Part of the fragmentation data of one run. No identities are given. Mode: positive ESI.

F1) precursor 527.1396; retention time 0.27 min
80.9482 [1]  90.9768 [1]  96.9217 [1]  112.8959 [1]  125.0209 [4]
138.0548 [1]  162.0502 [2]  184.0944 [6]  185.0420 [2]  203.0523 [2]
305.0831 [2]  347.0960 [3]  365.1057 [16]  366.1090 [2]  381.0810 [3]
467.1373 [1]  485.3028 [4]  486.3055 [1]  509.1459 [1]  527.1466 [100]

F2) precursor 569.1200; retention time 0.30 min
75.0444 [2]  126.0550 [2]  138.0552 [2]  203.0528 [3]  204.0868 [2]
216.1231 [2]  244.0793 [2]  244.1181 [2]  262.1277 [3]  277.0882 [2]
285.0416 [2]  305.0853 [3]  347.0957 [2]  349.1099 [3]  365.1057 [40]
366.1086 [6]  511.1633 [100]  512.1669 [21]

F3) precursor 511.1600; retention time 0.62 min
50.9110 [6]  61.0786 [6]  84.0450 [6]  129.9096 [7]  138.0548 [34]
140.0680 [39]  148.1713 [7]  151.0389 [12]  152.0437 [7]  186.0767 [10]
204.0869 [36]  225.2092 [8]  228.1207 [7]  255.2368 [8]  305.0843 [11]
306.1307 [25]  320.1186 [8]  365.1067 [65]  511.1632 [100]

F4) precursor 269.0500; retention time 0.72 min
56.9653 [3]  59.0497 [1]  70.0656 [2]  73.0288 [4]  87.0441 [1]
89.0599 [3]  121.0650 [5]  131.0016 [24]  148.0761 [4]  149.0123 [54]
150.0159 [1]  167.0229 [10]  175.0961 [1]  177.0071 [100]  178.0106 [4]
195.0178 [16]  218.0343 [1]  222.1126 [11]  223.0485 [6]  223.1165 [1]
250.1433 [2]  251.1406 [3]

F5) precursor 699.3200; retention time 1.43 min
91.9281 [8]  116.0705 [12]  132.1420 [6]  164.1067 [10]  194.1170 [7]
229.1549 [6]  230.1385 [7]  307.1649 [100]  308.1686 [13]  346.1859 [6]
355.1823 [8]  388.1331 [8]  500.4961 [7]  517.2403 [7]  549.9121 [7]

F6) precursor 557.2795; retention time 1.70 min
54.0153 [1]  60.0508 [1]  70.0653 [1]  74.0968 [1]  85.0287 [2]
86.0968 [1]  97.0285 [4]  98.0598 [1]  115.0390 [1]  116.0706 [1]
116.0905 [1]  137.0600 [6]  140.0683 [40]  151.0396 [1]  157.0489 [1]
167.0709 [1]  175.0756 [3]  177.0553 [1]  187.0753 [1]  189.0551 [1]
205.0865 [1]  207.0665 [1]  229.9422 [1]  278.9866 [1]  291.1003 [1]
341.1386 [1]  557.2783 [100]

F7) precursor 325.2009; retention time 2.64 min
71.0495 [52]  81.0702 [52]  83.0493 [37]  85.0285 [35]  85.0649 [37]
93.0699 [57]  95.0492 [50]  95.0856 [65]  97.0648 [48]  99.0442 [100]
99.0806 [36]  101.0598 [71]  105.0698 [38]  107.0855 [60]  109.0649 [69]
109.1013 [35]  111.0805 [41]  119.0855 [43]  121.0649 [52]  123.0803 [71]
125.0597 [34]  125.0962 [55]  133.1011 [44]  135.0802 [44]  137.0963 [47]
141.0909 [33]  151.0754 [39]  153.0915 [38]  155.1067 [36]  161.0960 [36]
165.0908 [41]  183.1019 [59]  271.1692 [34]  289.1798 [68]  306.2064 [39]
307.1915 [51]

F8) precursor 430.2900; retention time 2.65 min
71.0495 [38]  81.0701 [77]  85.0284 [35]  85.0649 [38]  93.0700 [77]
95.0492 [43]  95.0856 [86]  97.0650 [39]  99.0441 [100]  105.0699 [52]
107.0855 [70]  109.0649 [69]  109.1013 [60]  111.0805 [36]  119.0856 [55]
121.0648 [36]  121.1012 [52]  123.0805 [75]  125.0962 [70]  127.0755 [79]
127.1116 [36]  133.1014 [58]  135.0806 [45]  137.0961 [41]  141.0912 [35]
145.1011 [46]  147.1167 [41]  149.0963 [45]  151.0756 [44]  153.0911 [55]
159.1170 [48]  165.0911 [52]  183.1016 [59]  209.1157 [44]  349.2018 [45]
377.2332 [56]

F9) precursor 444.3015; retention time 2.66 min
60.0812 [14]  71.0495 [14]  71.0858 [13]  81.0700 [21]  85.0285 [27]
85.0649 [16]  89.0597 [14]  93.0700 [24]  95.0492 [17]  95.0855 [28]
97.0650 [15]  99.0440 [18]  99.0804 [20]  105.0699 [12]  107.0855 [23]
109.0648 [25]  109.1012 [14]  119.0856 [15]  121.0648 [17]  121.1012 [18]
123.0804 [22]  125.0962 [20]  127.0751 [12]  133.1011 [15]  135.0806 [13]
137.0963 [11]  141.0908 [12]  145.1013 [13]  149.0961 [18]  151.0755 [19]
153.0910 [21]  155.1067 [13]  165.0907 [20]  183.1019 [12]  253.1066 [16]
444.2976 [100]

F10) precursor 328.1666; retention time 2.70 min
67.0546 [40]  71.0495 [51]  79.0544 [33]  81.0701 [73]  85.0285 [100]
85.0649 [40]  89.0598 [69]  93.0700 [57]  95.0491 [35]  95.0855 [84]
97.0648 [33]  99.0441 [58]  105.0699 [56]  107.0855 [70]  109.0648 [34]
109.1013 [46]  119.0855 [41]  121.0649 [43]  121.1011 [51]  123.0805 [84]
125.0960 [75]  127.1117 [75]  131.0854 [34]  133.0859 [39]  133.1010 [40]
141.0909 [34]  145.1012 [35]  147.1169 [34]  149.0961 [54]  155.1067 [73]
165.1273 [35]  189.1273 [55]  211.1692 [52]  275.2003 [72]  291.1957 [40]
293.2103 [37]

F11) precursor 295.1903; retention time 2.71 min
67.0546 [20]  69.0702 [19]  71.0495 [27]  81.0701 [37]  93.0700 [43]
95.0492 [17]  95.0856 [43]  97.0649 [22]  99.0442 [28]  99.0805 [19]
105.0699 [23]  107.0856 [37]  109.0648 [27]  109.1012 [22]  119.0857 [22]
121.1012 [37]  123.0806 [21]  125.0598 [35]  125.0963 [23]  127.0757 [18]
127.1117 [39]  133.1012 [25]  135.0805 [17]  135.1171 [23]  147.1171 [22]
149.0963 [22]  153.0910 [19]  155.1070 [22]  159.1169 [16]  163.1120 [21]
167.1066 [17]  191.1065 [24]  209.1172 [100]  259.1695 [19]  277.1807 [29]
277.2177 [17]

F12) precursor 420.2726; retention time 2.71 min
67.0546 [56]  69.0701 [36]  81.0701 [100]  83.0492 [32]  83.0856 [32]
85.0286 [88]  93.0700 [69]  95.0856 [68]  97.0649 [35]  97.1012 [36]
99.0440 [34]  105.0699 [41]  107.0855 [60]  109.0648 [43]  109.1013 [67]
119.0857 [48]  121.0649 [37]  121.1013 [35]  123.0806 [46]  125.0961 [97]
131.0857 [34]  133.1012 [63]  135.0804 [89]  137.0599 [33]  145.1011 [44]
147.1167 [35]  151.0756 [32]  159.1166 [49]  189.1121 [49]  227.1276 [97]
229.1429 [78]  245.1376 [64]  269.1740 [76]  275.2006 [52]  331.2056 [49]
385.1846 [40]

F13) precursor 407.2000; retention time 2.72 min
67.0546 [15]  81.0701 [39]  83.0494 [15]  85.0286 [25]  85.0650 [16]
93.0699 [31]  95.0490 [17]  95.0855 [31]  97.0650 [18]  99.0442 [19]
100.0757 [15]  105.0700 [17]  107.0855 [28]  109.0649 [17]  109.1014 [17]
111.0809 [18]  119.0853 [20]  121.0649 [24]  121.1011 [21]  123.0806 [25]
125.0962 [33]  127.0755 [18]  131.0857 [31]  133.1014 [20]  135.0808 [14]
145.1011 [16]  149.0962 [34]  159.1171 [14]  227.1264 [30]  251.1257 [28]
335.2368 [29]  352.2646 [18]  353.2434 [17]  370.2753 [18]  373.1852 [18]
407.2038 [100]

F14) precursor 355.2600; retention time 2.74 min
60.0813 [27]  67.0546 [43]  69.0703 [19]  71.0495 [15]  79.0545 [28]
81.0701 [40]  85.0286 [49]  85.0651 [14]  89.0598 [17]  91.0542 [13]
93.0700 [53]  95.0856 [37]  97.0650 [14]  99.0442 [29]  105.0699 [22]
107.0856 [43]  109.0650 [18]  109.1012 [19]  119.0856 [17]  121.0648 [14]
121.1013 [17]  123.0805 [19]  125.0960 [15]  133.1013 [26]  135.1168 [58]
147.1170 [16]  153.0911 [14]  153.1276 [48]  159.1171 [21]  161.1329 [15]
183.1018 [16]  217.1582 [20]  235.1689 [29]  309.2161 [19]  337.2482 [31]
355.2619 [100]

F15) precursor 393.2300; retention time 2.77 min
59.0496 [20]  67.0546 [21]  71.0495 [21]  81.0701 [47]  85.0286 [40]
85.0651 [31]  93.0700 [34]  95.0492 [20]  95.0856 [40]  97.0648 [24]
99.0442 [27]  105.0700 [26]  107.0855 [39]  109.0649 [25]  109.1013 [30]
111.0805 [20]  113.0596 [22]  119.0857 [27]  121.0648 [25]  121.1013 [22]
123.0806 [34]  125.0962 [45]  127.0755 [20]  133.1012 [26]  135.0804 [30]
145.1010 [22]  149.0234 [39]  149.0965 [23]  150.0269 [20]  163.0755 [28]
219.1380 [18]  227.1274 [19]  237.1469 [18]  255.1593 [40]  357.1942 [27]
393.2250 [100]

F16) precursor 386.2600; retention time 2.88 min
67.0545 [46]  69.0703 [42]  79.0545 [37]  81.0701 [96]  85.0285 [46]
93.0700 [77]  95.0492 [40]  95.0856 [81]  97.0649 [47]  99.0441 [78]
99.0804 [39]  105.0700 [42]  107.0855 [74]  109.0649 [46]  109.1012 [62]
111.0805 [54]  119.0855 [53]  121.0649 [60]  121.1012 [58]  123.0807 [48]
125.0962 [65]  131.0855 [37]  133.1012 [36]  135.0804 [40]  137.0961 [37]
147.1168 [40]  149.0963 [45]  151.1120 [38]  163.1119 [36]  165.0910 [40]
167.1066 [37]  181.1222 [45]  183.1017 [57]  209.1157 [38]  333.2106 [46]
351.2160 [100]

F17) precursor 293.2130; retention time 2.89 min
55.0548 [34]  67.0546 [49]  69.0702 [43]  79.0543 [36]  81.0701 [79]
83.0493 [50]  83.0857 [33]  85.0286 [36]  93.0699 [69]  95.0492 [48]
95.0856 [85]  97.1012 [37]  99.0441 [45]  105.0699 [49]  107.0855 [69]
109.0648 [38]  109.1012 [47]  119.0855 [53]  121.1012 [40]  123.0804 [50]
125.0597 [54]  125.0962 [63]  131.0855 [35]  133.1012 [54]  137.0960 [35]
145.1010 [42]  147.1168 [44]  149.0598 [42]  149.0962 [60]  151.1117 [53]
153.0909 [38]  159.1170 [39]  163.1118 [43]  189.1120 [52]  247.2175 [79]
275.2004 [100]

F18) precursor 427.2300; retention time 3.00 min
59.0497 [9]  67.0547 [4]  69.0703 [3]  79.0546 [3]  81.0701 [7]
83.0494 [3]  83.0858 [3]  85.0285 [8]  85.0647 [3]  89.0598 [4]
93.0700 [6]  95.0857 [6]  99.0441 [6]  99.0806 [3]  105.0699 [3]
107.0855 [6]  109.0648 [3]  109.1012 [4]  119.0856 [5]  121.0649 [8]
121.1014 [4]  123.0805 [4]  123.1168 [3]  125.0962 [6]  127.0755 [3]
127.1119 [3]  133.1013 [4]  141.0910 [3]  145.1012 [3]  149.0963 [4]
161.0958 [4]  165.0917 [3]  167.1067 [3]  209.1168 [3]  375.2173 [3]
427.2267 [100]

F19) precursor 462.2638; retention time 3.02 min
67.0547 [37]  69.0702 [33]  79.0544 [36]  81.0701 [93]  83.0857 [33]
93.0699 [62]  95.0856 [100]  97.0647 [30]  99.0441 [36]  105.0699 [43]
107.0856 [83]  109.0649 [30]  109.1013 [74]  119.0856 [77]  121.1013 [69]
123.0802 [31]  125.0960 [66]  126.0221 [40]  131.0857 [38]  133.1011 [69]
135.1169 [42]  137.0961 [31]  145.1012 [48]  147.1169 [47]  149.0965 [33]
149.1326 [47]  157.1010 [31]  159.1167 [52]  161.1327 [53]  163.1116 [38]
173.1324 [31]  175.1479 [33]  201.1638 [54]  215.1797 [30]  227.1274 [32]
462.2605 [59]

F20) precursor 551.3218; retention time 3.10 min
55.0549 [14]  67.0547 [14]  69.0703 [12]  71.0496 [12]  81.0701 [29]
85.0650 [17]  93.0699 [19]  95.0494 [14]  95.0856 [29]  97.0648 [14]
97.1013 [20]  107.0855 [24]  109.0649 [13]  109.1012 [30]  111.0807 [16]
119.0855 [22]  121.0651 [14]  121.1015 [22]  123.0804 [17]  125.0961 [33]
131.0856 [12]  133.1011 [18]  135.1166 [16]  137.0963 [13]  145.1019 [18]
147.1174 [16]  149.0962 [13]  159.1168 [18]  161.1329 [13]  184.0736 [17]
189.1118 [15]  227.1280 [20]  245.1383 [14]  290.2111 [22]  399.3268 [14]
551.3176 [100]

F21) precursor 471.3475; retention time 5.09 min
57.0704 [8]  67.0546 [7]  69.0702 [13]  71.0859 [8]  81.0699 [16]
83.0857 [11]  95.0855 [23]  97.0649 [17]  97.1013 [24]  107.0853 [14]
109.1013 [17]  119.0855 [8]  121.1010 [14]  123.1167 [13]  125.0961 [26]
133.1012 [7]  135.1167 [9]  137.1328 [8]  147.1166 [11]  149.0599 [7]
161.1328 [25]  171.1016 [20]  189.1122 [88]  191.1794 [18]  203.1794 [7]
339.2691 [10]  340.2748 [7]  369.3167 [8]  381.3155 [10]  383.3304 [11]
411.3255 [46]  412.3291 [15]  427.3214 [26]  435.3242 [8]  453.3344 [14]
471.3438 [100]

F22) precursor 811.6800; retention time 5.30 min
57.0704 [1]  59.0497 [2]  60.0813 [2]  69.0700 [1]  81.0699 [1]
86.0966 [12]  89.0597 [2]  95.0856 [3]  120.9662 [1]  125.0000 [4]
146.9819 [10]  184.0735 [100]  185.0772 [4]  207.9981 [5]

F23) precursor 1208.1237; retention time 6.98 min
94.8917 [5]  213.7963 [6]  513.4297 [7]  560.5008 [95]  561.5019 [11]
670.6121 [100]  671.6118 [34]  813.3505 [8]  840.8006 [9]  1170.5154 [9]

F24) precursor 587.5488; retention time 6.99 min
102.9099 [1]  109.9186 [1]  373.4246 [1]  587.5488 [100]

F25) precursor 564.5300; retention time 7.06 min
56.0500 [2]  57.0704 [1]  60.0448 [2]  67.0546 [3]  69.0702 [2]
79.0545 [1]  81.0701 [3]  82.0653 [6]  83.0857 [2]  93.0700 [2]
95.0856 [3]  96.0809 [1]  107.0855 [1]  109.1012 [2]  121.1013 [2]
135.1167 [1]  250.2529 [6]  252.2684 [9]  253.2715 [2]  262.2527 [63]
263.2560 [11]  264.2683 [100]  265.2719 [17]  280.2628 [7]  281.2661 [1]
281.2944 [9]  282.2786 [40]  283.2814 [2]  284.2933 [1]  299.3050 [7]
309.3258 [10]  310.3097 [28]  327.3367 [7]  528.5139 [2]  546.5240 [7]
547.5268 [3]

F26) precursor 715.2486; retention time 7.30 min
57.0340 [1]  59.0496 [9]  90.9768 [1]  142.9387 [16]  164.9206 [100]
165.9211 [1]  195.9280 [1]  232.9080 [45]  234.2070 [1]  262.2525 [4]
278.3361 [1]  300.8956 [8]  300.9244 [1]  384.6718 [1]

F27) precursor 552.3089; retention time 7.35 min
82.0653 [1]  142.9387 [100]  250.2528 [5]  252.2689 [2]  264.2684 [17]
265.2721 [3]  278.2839 [11]  279.2868 [2]  282.2787 [2]  296.2940 [1]
511.2840 [2]  534.5263 [1]

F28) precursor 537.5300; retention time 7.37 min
56.0500 [2]  57.0706 [1]  60.0449 [1]  81.0699 [1]  82.0652 [4]
85.1014 [1]  95.0858 [1]  111.8490 [1]  236.2370 [1]  252.2685 [7]
264.2685 [100]  280.2629 [1]  281.2666 [2]  281.2949 [25]  282.2783 [92]
283.2831 [11]  299.0603 [1]  299.3046 [17]  299.3364 [1]  300.3112 [2]
490.4963 [2]  520.5085 [6]  537.5353 [6]

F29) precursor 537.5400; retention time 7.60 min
64.9781 [2]  82.0653 [3]  91.9297 [2]  168.1254 [2]  264.2685 [56]
281.2947 [32]  282.2782 [100]  283.2828 [14]  299.0622 [4]  299.3040 [22]
300.3088 [2]  308.8065 [2]

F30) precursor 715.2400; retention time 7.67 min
59.0609 [1]  81.0698 [1]  90.9765 [2]  121.1018 [1]  142.0095 [1]
142.9388 [14]  164.9206 [100]  226.9516 [1]  232.9080 [55]  238.1620 [1]
250.2543 [1]  262.2527 [2]  264.2680 [5]  300.8948 [9]  306.1418 [1]
311.8847 [1]

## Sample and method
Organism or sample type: Homo sapiens
Mass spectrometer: Q Exactive
Method: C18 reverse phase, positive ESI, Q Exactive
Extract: ethanol-water (9:1)
Time: day 6
Material: feces
Tags: SEED, untargeted metabolomics, fecal
